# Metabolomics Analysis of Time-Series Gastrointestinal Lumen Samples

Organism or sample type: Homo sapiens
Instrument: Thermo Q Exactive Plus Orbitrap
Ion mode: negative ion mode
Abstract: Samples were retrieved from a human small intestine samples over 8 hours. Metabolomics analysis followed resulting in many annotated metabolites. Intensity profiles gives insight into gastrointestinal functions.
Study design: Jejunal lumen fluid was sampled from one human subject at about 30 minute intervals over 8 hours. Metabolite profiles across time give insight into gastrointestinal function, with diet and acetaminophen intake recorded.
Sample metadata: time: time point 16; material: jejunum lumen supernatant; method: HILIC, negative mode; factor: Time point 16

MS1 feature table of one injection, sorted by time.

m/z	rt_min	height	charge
221.9017	6.82	3.9e5	-
207.8355	6.82	3.8e5	-
193.8142	6.82	2.0e5	-
177.9116	6.82	1.4e5	-
167.8353	6.82	1.2e5	-
660.3411	6.82	1.2e5	1
209.8326	6.82	1.2e5	-
172.8411	6.82	1.2e5	1
179.8391	6.82	1.1e5	-
299.8650	6.82	9.7e4	-
125.8715	6.82	9.7e4	-
261.8123	6.82	9.0e4	-
181.8361	6.82	8.4e4	-
239.9896	6.82	7.8e4	-
191.0547	6.83	5.9e5	1
337.0919	6.83	5.8e5	1
134.8635	6.83	4.5e5	-
485.1651	6.83	4.1e5	1
515.1179	6.83	3.5e5	1
545.2508	6.83	3.2e5	-
353.0870	6.83	2.7e5	1
402.1211	6.83	2.5e5	1
158.8452	6.83	2.4e5	-
403.0784	6.83	2.1e5	1
509.2392	6.83	2.0e5	1
258.8180	6.83	1.8e5	-
256.8211	6.83	1.8e5	-
253.8259	6.83	1.7e5	-
327.1340	6.83	1.7e5	1
271.0815	6.83	1.6e5	1
169.8326	6.83	1.3e5	-
173.0441	6.83	1.2e5	-
223.8989	6.83	1.2e5	-
152.8822	6.83	1.2e5	-
289.0559	6.83	1.1e5	-
366.1446	6.83	1.1e5	1
116.0023	6.83	1.1e5	-
135.8932	6.83	9.6e4	-
433.1125	6.83	8.9e4	-
195.0497	6.83	8.9e4	-
138.0181	6.83	8.8e4	-
369.1080	6.83	8.8e4	-
150.8851	6.83	8.8e4	-
119.9060	6.83	8.7e4	-
395.0970	6.83	7.8e4	-
545.2153	6.83	7.7e4	-
173.0028	6.83	7.5e4	-
108.9004	6.83	7.4e4	-
511.2899	6.83	5.5e5	1
153.8670	6.83	5.3e5	-
162.8408	6.83	5.1e5	1
183.0146	6.83	4.2e5	-
100.9320	6.83	3.6e5	-
155.8641	6.83	3.4e5	-
161.8408	6.83	2.3e5	-
166.8345	6.83	2.1e5	-
136.8615	6.83	1.8e5	-
500.2769	6.83	1.8e5	1
159.8436	6.83	1.7e5	-
484.2821	6.83	1.6e5	1
96.9205	6.83	1.5e5	-
396.0916	6.83	1.3e5	1
96.9680	6.83	1.3e5	-
366.0819	6.83	1.2e5	-
309.0850	6.83	1.1e5	-
288.9074	6.83	1.0e5	-
466.3066	6.83	9.3e4	-
315.6508	6.83	8.5e4	-
212.9261	6.83	8.3e4	-
487.1230	6.83	8.2e4	1
335.6481	6.83	7.9e4	-
187.0366	6.83	7.8e4	-
210.9301	6.84	5.0e5	-
70.9445	6.84	3.2e5	-
72.9415	6.84	2.6e5	-
286.9109	6.84	1.6e5	-
194.9045	6.84	9.3e4	-
136.8900	6.85	2.4e5	-
172.9565	6.85	1.7e5	-
236.9285	6.85	1.1e5	-
330.9178	6.85	1.0e5	1
312.9072	6.85	8.7e4	1
236.0778	6.86	8.9e4	-
480.2952	6.86	1.3e5	1
198.9530	6.87	1.2e5	-
132.9219	6.87	9.6e4	-
329.1263	6.88	1.6e5	1
82.9525	6.88	1.0e5	-
80.9733	6.88	5.2e5	-
82.9703	6.88	2.6e5	-
254.0661	6.88	2.5e5	1
72.9415	6.88	2.4e5	-
314.6431	6.89	1.2e5	2
82.9526	6.90	2.0e5	-
209.9329	6.90	9.9e4	-
194.9045	6.90	9.7e4	-
513.2325	6.90	8.9e4	1
210.9301	6.91	5.6e5	-
164.8379	6.91	3.6e5	-
503.1910	6.91	2.6e5	1
307.0283	6.91	1.8e5	-
166.8326	6.91	1.7e5	-
286.9109	6.91	1.6e5	-
567.3156	6.91	1.4e5	1
521.3217	6.91	1.3e5	1
507.1608	6.91	1.0e5	1
96.9680	6.91	1.0e5	-
288.9073	6.91	9.9e4	-
212.9262	6.91	9.4e4	-
168.8308	6.91	8.4e4	-
132.8663	6.92	5.6e5	-
153.8670	6.92	5.0e5	-
495.2222	6.92	4.2e5	1
155.8641	6.92	3.2e5	-
370.1527	6.92	1.4e5	1
403.0786	6.92	1.2e5	1
484.2821	6.92	1.0e5	1
500.2770	6.92	9.5e4	1
505.1808	6.92	9.3e4	-
192.0281	6.92	8.0e4	-
615.0650	6.92	7.8e4	-
373.1871	6.92	7.6e4	1
134.8635	6.93	4.1e5	-
525.2691	6.93	2.7e5	1
219.8442	6.93	2.5e5	-
515.1180	6.93	2.5e5	1
258.8180	6.93	2.4e5	1
256.8210	6.93	2.2e5	-
388.0793	6.93	1.8e5	1
253.8259	6.93	1.7e5	-
221.8412	6.93	1.6e5	-
391.1973	6.93	1.3e5	-
169.8325	6.93	1.3e5	-
364.1867	6.93	1.3e5	-
170.8317	6.93	1.3e5	-
484.1368	6.93	1.0e5	1
403.1015	6.93	1.0e5	-
167.8354	6.93	9.9e4	-
330.2023	6.93	9.7e4	-
439.0069	6.93	9.3e4	-
119.9060	6.93	8.6e4	-
213.8785	6.93	8.5e4	-
487.1227	6.93	8.0e4	1
171.8300	6.93	7.9e4	-
195.0497	6.93	7.6e4	-
152.8822	6.93	7.5e4	-
191.0548	6.94	5.4e5	-
209.8326	6.94	2.0e5	-
125.8715	6.94	1.3e5	-
299.8650	6.94	1.2e5	-
263.8886	6.94	1.2e5	-
191.0184	6.94	1.1e5	-
289.0559	6.94	1.1e5	-
116.0023	6.94	9.5e4	-
161.8483	6.94	8.5e4	-
127.8686	6.94	8.4e4	-
203.9959	6.94	8.3e4	-
117.9993	6.94	7.6e4	-
207.8355	6.94	5.7e5	-
205.8384	6.94	5.6e5	-
221.9017	6.94	3.9e5	-
353.0868	6.94	3.2e5	1
136.8901	6.94	2.8e5	-
179.8390	6.94	1.9e5	-
181.8361	6.94	1.7e5	-
177.9116	6.94	1.6e5	-
271.0815	6.94	1.6e5	-
174.8381	6.94	1.4e5	-
172.8410	6.94	1.4e5	-
163.8453	6.94	8.0e4	-
193.8143	6.95	3.5e5	-
369.1766	6.95	1.9e5	1
371.0738	6.95	1.9e5	1
223.8988	6.95	1.3e5	-
511.2533	6.95	8.9e4	-
94.9234	6.95	4.3e5	-
405.1533	6.95	1.4e5	1
261.8122	6.95	1.5e5	-
297.8680	6.95	1.4e5	-
215.8672	6.95	8.4e4	-
75.0072	6.96	1.3e5	-
530.2778	6.96	1.1e5	1
123.9005	6.96	8.9e4	-
261.8915	6.96	1.9e5	-
610.3582	6.97	2.4e5	1
139.0245	6.97	9.2e4	-
291.0857	6.97	6.1e5	1
342.1659	6.97	3.9e5	1
378.1425	6.97	2.0e5	1
261.0403	6.97	1.7e5	-
439.1596	6.97	1.6e5	1
75.0072	6.97	1.2e5	-
138.0181	6.97	1.1e5	-
255.1089	6.97	8.4e4	-
211.1317	6.98	3.7e5	1
286.1142	6.98	2.3e5	2
210.1254	6.98	9.2e4	-
334.1165	6.99	5.2e5	1
298.1398	6.99	3.4e5	1
116.9269	7.00	2.7e5	-
